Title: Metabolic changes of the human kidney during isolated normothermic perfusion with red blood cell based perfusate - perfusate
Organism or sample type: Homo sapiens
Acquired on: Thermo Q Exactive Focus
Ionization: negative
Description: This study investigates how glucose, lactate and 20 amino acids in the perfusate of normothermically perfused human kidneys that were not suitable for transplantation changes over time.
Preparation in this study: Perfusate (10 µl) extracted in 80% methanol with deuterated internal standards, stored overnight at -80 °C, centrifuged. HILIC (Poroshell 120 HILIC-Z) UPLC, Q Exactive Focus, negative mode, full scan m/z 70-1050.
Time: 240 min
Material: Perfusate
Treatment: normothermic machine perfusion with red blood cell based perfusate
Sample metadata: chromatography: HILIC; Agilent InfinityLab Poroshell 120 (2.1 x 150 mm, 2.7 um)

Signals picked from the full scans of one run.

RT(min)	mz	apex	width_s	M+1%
20.41	237.950	1.3e5	102	-
20.42	119.069	3.6e4	26	-
20.45	232.924	3.7e4	128	-
20.45	125.900	3.5e4	7	-
20.45	555.154	2.2e5	145	-
20.46	76.970	1.3e5	2	-
20.46	209.934	3.3e4	120	-
20.47	96.977	1.5e5	2	-
20.47	140.986	4.9e4	5	-
20.49	100.985	1.7e5	178	-
20.50	364.055	8.8e4	171	-
20.54	173.957	1.1e5	177	-
20.54	313.931	6.5e4	91	-
20.56	96.977	1.6e5	7	-
20.56	76.970	1.4e5	11	-
20.56	214.022	4.2e4	95	-
20.56	125.900	3.5e4	7	-
20.62	125.900	3.4e4	7	-
20.62	119.000	3.3e4	11	-
20.65	119.070	3.2e4	8	-
20.67	96.977	1.5e5	5	-
20.67	140.986	5.3e4	8	-
20.70	76.970	1.4e5	4	-
20.72	125.900	3.3e4	8	-
20.73	143.915	8.8e4	222	-
20.74	140.986	5.0e4	3	-
20.77	96.977	1.4e5	2	-
20.79	96.977	1.5e5	2	-
20.82	125.900	3.4e4	8	-
20.83	144.975	7.1e4	247	-
20.85	76.970	1.5e5	9	-
20.90	96.977	1.4e5	7	-
20.91	140.986	4.7e4	14	-
20.91	577.136	3.3e4	106	-
20.91	125.900	3.4e4	10	-
20.96	76.970	1.5e5	6	-
20.96	96.977	1.3e5	2	-
20.99	119.070	2.9e4	13	-
21.00	125.900	3.4e4	7	-
21.01	238.870	3.7e4	167	-
21.04	125.900	3.1e4	12	-
21.04	96.977	1.5e5	5	-
21.05	95.980	2.4e5	297	-
21.12	96.977	1.5e5	8	-
21.15	308.060	1.2e5	213	-
21.19	237.871	3.4e4	149	-
21.20	188.965	3.7e4	177	-
21.21	162.893	3.7e4	219	-
21.23	96.977	1.4e5	3	-
21.24	76.970	1.5e5	26	-
21.28	370.061	1.6e5	215	-
21.28	234.872	3.3e4	138	-
21.28	96.977	1.4e5	2	-
21.36	96.977	1.5e5	2	-
21.37	125.900	2.9e4	15	-
21.43	76.970	1.4e5	4	-
21.46	96.977	1.3e5	4	-
21.46	125.900	3.3e4	4	-
21.54	125.900	3.1e4	10	-
21.54	96.977	1.3e5	4	-
21.62	125.900	2.9e4	9	-
21.68	76.970	1.4e5	24	-
21.68	240.871	5.1e4	144	-
21.74	96.985	4.2e4	265	-
21.75	199.170	7.6e4	276	18
21.78	206.163	3.0e4	85	-
21.80	96.977	1.4e5	2	-
21.83	336.898	5.5e4	160	-
21.84	96.977	1.3e5	3	-
21.84	140.986	5.2e4	67	-
21.88	167.837	7.1e4	101	-
21.89	174.956	6.0e4	3	-
21.90	76.970	1.4e5	50	-
21.90	322.055	1.6e5	160	-
21.93	174.956	4.1e4	2	-
21.96	174.955	4.1e4	5	-
21.99	468.030	5.3e4	133	-
22.03	125.900	3.0e4	9	-
22.04	174.956	4.0e4	7	-
22.04	194.939	2.9e4	89	-
22.05	96.977	1.2e5	3	-
22.09	174.955	4.0e4	13	-
22.09	96.977	1.3e5	5	-
22.10	123.989	6.6e4	225	-
22.14	163.008	3.3e4	144	-
22.14	174.956	3.1e4	20	-
22.16	98.967	7.3e4	168	-
22.18	96.977	1.2e5	2	-
22.20	276.931	1.2e5	123	-
22.20	216.880	3.0e4	111	-
22.28	293.176	3.3e4	103	-
22.29	248.080	3.8e4	23	-
22.33	117.929	2.6e5	241	-
22.33	96.977	1.3e5	16	-
22.33	81.046	1.1e5	110	9
22.33	316.890	5.1e4	119	-
22.35	214.047	4.5e4	157	-
22.37	141.924	3.0e4	67	-
22.40	134.973	8.7e4	159	-
22.41	140.986	4.8e4	26	-
22.41	257.939	4.2e4	158	-
22.46	235.120	4.7e4	105	-
22.47	176.983	8.7e4	260	-
22.49	96.977	1.2e5	6	-
22.51	404.014	5.9e4	128	-
22.52	311.168	7.2e4	132	-
22.52	169.834	8.3e4	105	-
22.56	279.233	3.0e4	75	-
22.58	118.005	3.8e4	171	-
22.59	125.900	2.8e4	10	-
22.60	96.977	1.1e5	5	-
22.63	126.905	3.6e4	130	-
22.64	140.986	4.1e4	2	-
22.64	324.052	6.3e4	154	-
22.64	192.078	4.0e4	115	-
22.66	164.091	4.3e4	116	-
22.66	194.856	4.2e4	91	-
22.66	171.831	4.3e4	100	-
22.67	114.934	9.3e4	241	-
22.67	213.186	2.8e4	85	-
22.68	215.138	3.5e4	156	-
22.69	258.921	4.0e4	90	-
22.70	219.175	9.0e4	180	-
22.70	148.096	8.5e4	140	-
22.71	180.078	4.6e4	122	-
22.72	96.977	1.2e5	6	-
22.72	87.045	8.9e4	195	-
22.72	140.986	4.9e4	22	-
22.73	159.075	5.7e4	130	-
22.74	118.927	6.9e4	155	-
22.75	253.217	1.2e5	119	-
22.75	158.956	7.0e4	130	-
22.75	198.954	6.4e4	139	-
22.75	178.963	3.3e4	141	-
22.76	281.248	1.6e5	123	-
22.76	76.970	1.2e5	19	-
22.76	132.900	5.4e4	95	-
22.76	257.240	4.0e4	117	-
22.76	214.859	3.0e4	53	-
22.76	194.093	4.2e4	110	-
22.78	205.160	1.7e5	175	-
22.78	84.009	1.1e5	154	-
22.78	319.152	4.0e4	75	-
22.78	248.973	2.2e5	189	-
22.78	196.853	4.1e4	93	-
22.78	282.252	3.5e4	90	-
22.78	275.935	3.5e4	103	-
22.78	297.153	3.2e4	122	-
22.79	339.927	3.3e4	81	-
22.79	371.055	3.2e4	51	-
22.80	131.061	4.3e4	81	-
22.80	245.895	3.7e4	75	-
22.81	136.892	2.6e5	102	-
22.81	135.895	1.0e5	91	-
22.81	129.092	6.8e4	258	-
22.82	151.051	1.6e5	132	-
22.82	116.010	5.1e4	116	-
22.82	141.067	3.0e4	96	-
22.83	339.200	4.9e4	133	-
22.83	111.020	1.1e5	189	-
22.83	150.112	3.4e4	74	-
22.84	101.061	1.1e5	188	-
22.85	183.097	7.1e4	75	-
22.85	209.130	4.0e4	86	-
22.85	228.205	3.2e4	100	-
22.86	217.854	5.8e4	74	-
22.87	243.899	9.2e4	100	-
22.87	130.957	2.9e4	141	-
22.87	216.854	2.5e5	75	-
22.88	214.135	2.5e5	181	-
22.88	187.107	1.9e5	179	-
22.88	349.074	1.9e5	132	-
22.88	270.088	8.0e4	140	-
22.89	119.061	6.8e4	129	-
22.89	175.124	5.9e4	119	-
22.89	101.981	3.1e4	79	-
22.90	227.202	2.1e5	140	-
22.90	357.937	4.7e4	51	24
22.90	134.080	3.4e4	116	-
22.93	214.071	2.1e5	215	-
22.93	96.977	1.0e5	3	-
22.93	189.140	8.9e4	140	-
22.93	83.033	1.1e5	159	-
22.93	161.108	8.9e4	140	-
22.93	172.088	8.8e4	165	-
22.93	146.025	5.6e4	142	-
22.93	150.075	3.6e4	91	-
22.95	86.000	9.6e4	117	-
22.95	96.986	7.8e4	145	-
22.95	137.072	4.9e4	103	-
22.95	284.267	2.4e5	119	-
22.95	123.056	2.2e5	134	-
22.95	132.868	1.6e5	130	-
22.95	96.977	1.1e5	2	-
22.95	160.954	7.0e4	128	-
22.95	298.913	3.3e4	75	-
22.96	206.942	2.5e5	156	-
22.96	241.217	1.2e5	131	-
22.96	325.184	7.2e4	133	-
22.96	269.248	6.7e4	90	-
